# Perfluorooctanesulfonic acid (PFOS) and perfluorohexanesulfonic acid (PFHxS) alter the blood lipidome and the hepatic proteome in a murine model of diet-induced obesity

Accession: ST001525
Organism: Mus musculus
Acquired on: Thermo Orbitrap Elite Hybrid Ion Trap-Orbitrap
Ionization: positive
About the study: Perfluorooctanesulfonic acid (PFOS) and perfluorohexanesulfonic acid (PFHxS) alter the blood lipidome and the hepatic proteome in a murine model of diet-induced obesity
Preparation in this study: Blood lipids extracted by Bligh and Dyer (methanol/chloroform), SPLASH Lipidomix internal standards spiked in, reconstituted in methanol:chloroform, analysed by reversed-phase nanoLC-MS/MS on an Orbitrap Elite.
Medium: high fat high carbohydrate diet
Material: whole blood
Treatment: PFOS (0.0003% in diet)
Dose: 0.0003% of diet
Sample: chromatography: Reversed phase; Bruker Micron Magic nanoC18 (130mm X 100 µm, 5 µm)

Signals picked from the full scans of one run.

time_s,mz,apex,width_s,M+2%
24,413.073,2.5e6,29,-
24,489.071,1.9e6,15,-
24,565.069,6.6e5,15,-
24,415.069,3.0e5,15,-
24,491.051,2.8e5,12,-
31,877.187,4.2e5,25,-
34,855.206,1.1e8,27,68
34,815.214,1.5e7,25,54
34,398.241,1.4e7,23,-
34,850.251,1.1e7,25,-
34,376.259,6.3e6,21,-
34,853.248,2.9e6,27,-
34,799.182,1.7e6,30,55
34,954.298,8.3e5,30,59
34,622.848,7.5e5,116,-
34,922.271,3.9e5,21,-
38,577.126,3.1e6,99,29
38,869.221,2.8e6,44,52
38,908.257,8.3e5,78,-
38,892.271,6.2e5,44,48
38,479.247,6.1e5,44,-
38,655.382,5.4e5,66,-
38,567.831,5.2e5,44,-
38,611.857,4.7e5,64,-
38,490.055,3.8e5,38,-
38,938.266,3.7e5,31,-
41,429.089,1.6e7,65,-
41,351.091,9.0e6,32,-
41,567.299,2.9e6,93,-
41,569.314,2.8e6,103,-
41,545.286,2.3e6,81,-
41,613.340,2.0e6,112,-
41,433.204,1.3e6,105,-
41,352.090,1.2e6,34,-
41,578.321,1.0e6,109,-
41,644.359,1.0e6,109,-
41,427.089,9.4e5,26,-
41,353.087,9.2e5,32,-
41,556.308,8.4e5,116,-
41,470.241,8.0e5,73,-
41,492.254,6.8e5,62,-
41,678.367,6.2e5,84,-
41,743.905,5.9e5,78,-
41,666.875,5.2e5,71,-
41,512.282,5.1e5,55,-
41,589.844,5.0e5,44,-
41,514.267,4.3e5,30,-
41,438.239,4.2e5,32,-
41,865.266,3.9e5,44,-
41,718.910,3.7e5,21,-
41,473.915,3.4e5,27,-
41,594.158,3.3e5,21,-
41,780.458,2.9e5,30,-
45,725.164,2.2e6,71,-
45,523.273,1.8e6,62,-
45,600.334,1.2e6,116,-
45,563.090,1.1e6,29,-
45,617.180,9.9e5,62,-
45,590.315,6.8e5,75,-
45,916.172,6.1e5,47,-
45,722.393,4.7e5,18,-
45,534.797,4.2e5,35,-
45,677.395,3.9e5,33,-
45,695.132,3.8e5,29,-
45,780.551,3.5e5,33,-
48,487.092,4.7e6,23,18
48,1041.266,2.4e6,89,-
48,409.175,2.3e6,12,-
48,699.378,1.7e6,81,-
48,1083.258,1.5e6,96,-
48,657.367,1.3e6,109,-
48,692.137,1.2e6,72,-
48,844.169,1.2e6,71,-
48,501.260,9.2e5,101,-
48,478.234,7.1e5,47,-
48,482.265,5.7e5,58,-
48,387.193,5.1e5,15,-
48,675.378,4.7e5,32,-
48,517.941,4.6e5,48,-
48,710.399,4.4e5,35,-
48,694.135,3.7e5,31,-
48,503.265,3.6e5,39,-
51,633.338,3.1e6,84,-
51,524.371,3.1e6,66,-
51,701.393,7.4e5,108,-
51,666.373,7.4e5,88,-
51,691.174,5.0e5,47,-
51,579.106,4.8e5,59,-
51,618.118,4.3e5,35,-
51,470.743,4.2e5,37,-
54,783.166,3.8e6,35,46
54,589.312,3.3e6,93,-
54,655.351,2.8e6,89,-
54,767.173,2.7e6,44,-
54,616.176,2.3e6,66,-
54,566.286,2.1e6,108,-
54,677.364,2.1e6,93,-
54,912.214,1.7e6,62,-
54,546.353,1.7e6,112,-
54,594.171,1.3e6,31,-
54,931.203,1.2e6,41,71
54,622.347,1.1e6,116,-
54,691.387,1.1e6,12,-
54,735.413,9.7e5,17,-
54,915.172,8.3e5,50,-
54,1093.276,8.0e5,86,-
54,779.439,7.7e5,12,-
54,647.361,7.6e5,17,-
54,534.295,6.9e5,65,-
54,603.335,5.7e5,12,-
54,650.234,5.1e5,21,-
54,1176.353,4.7e5,65,106
54,488.590,4.6e5,39,-
54,490.269,3.6e5,33,-
57,541.121,1.1e8,38,27
57,536.166,6.1e7,34,25
57,545.114,2.2e6,34,-
57,637.108,8.9e5,38,-
57,523.774,8.5e5,62,-
57,758.570,7.3e5,78,-
57,688.387,6.6e5,65,-
57,578.822,6.4e5,65,-
57,633.870,5.4e5,51,-
57,700.381,5.3e5,68,-
60,411.094,1.9e8,15,18
60,503.108,4.7e7,41,23
60,519.139,3.4e7,38,21
60,415.037,1.1e7,41,18
60,525.288,3.0e6,97,-
60,431.086,2.6e6,69,-
60,415.088,1.6e6,12,-
60,389.112,1.5e6,12,-
60,426.215,1.5e6,47,-
60,448.228,1.3e6,44,-
60,501.108,1.2e6,61,-
60,608.186,9.9e5,34,-
60,507.100,9.4e5,38,-
60,753.613,8.0e5,108,-
60,431.068,5.8e5,55,-
60,605.137,4.9e5,24,-
60,1062.231,4.6e5,29,-
60,944.240,3.7e5,25,-
63,425.109,1.9e7,21,11
63,565.283,8.3e6,112,-
63,609.309,8.1e6,108,-
63,653.335,6.7e6,108,-
63,521.257,6.3e6,108,-
63,697.361,4.7e6,108,-
63,477.231,3.6e6,105,-
63,691.137,2.2e6,62,-
63,447.099,1.2e6,69,-
63,540.158,1.2e6,31,-
63,1091.276,9.0e5,90,-
63,525.374,7.9e5,66,-
63,634.341,7.5e5,81,-
63,600.835,7.1e5,88,-
63,1084.258,6.8e5,78,-
63,523.132,6.6e5,34,-
63,806.568,5.1e5,69,-
63,360.028,4.8e5,62,-
63,797.182,4.0e5,29,-
63,808.584,3.8e5,58,-
66,763.177,3.6e7,55,45
66,1077.261,3.1e7,92,88
66,839.175,2.4e7,69,56
66,741.195,1.0e7,62,43
66,561.111,9.0e6,15,21
66,1037.269,8.5e6,86,90
66,760.585,4.5e6,93,-
66,734.569,3.9e6,89,-
66,611.325,3.4e6,84,-
66,782.568,3.1e6,105,-
66,741.388,2.9e6,108,-
66,911.214,2.0e6,58,-
66,721.390,1.4e6,84,-
66,800.243,1.3e6,63,44
66,726.164,1.3e6,69,37
66,1042.265,1.2e6,89,-
66,699.879,1.0e6,96,-
66,784.586,1.0e6,93,-
66,1005.222,9.9e5,69,-
66,693.135,8.6e5,53,-
66,711.127,7.4e5,56,-
66,1021.237,6.0e5,69,-
66,788.617,4.5e5,59,-
66,830.243,4.4e5,50,-
66,845.168,4.2e5,58,-
68,758.222,3.0e7,69,47
68,889.232,4.3e6,86,-
68,1185.306,1.8e6,86,-
68,1136.273,1.5e6,89,-
68,892.230,1.5e6,86,-
68,781.205,1.3e6,51,-
68,1092.277,1.0e6,86,-
68,617.119,9.7e5,56,-
68,743.405,8.2e5,86,-
68,710.405,7.1e5,12,-
68,765.416,5.5e5,65,-
68,917.170,5.4e5,50,-
68,688.889,4.7e5,44,-
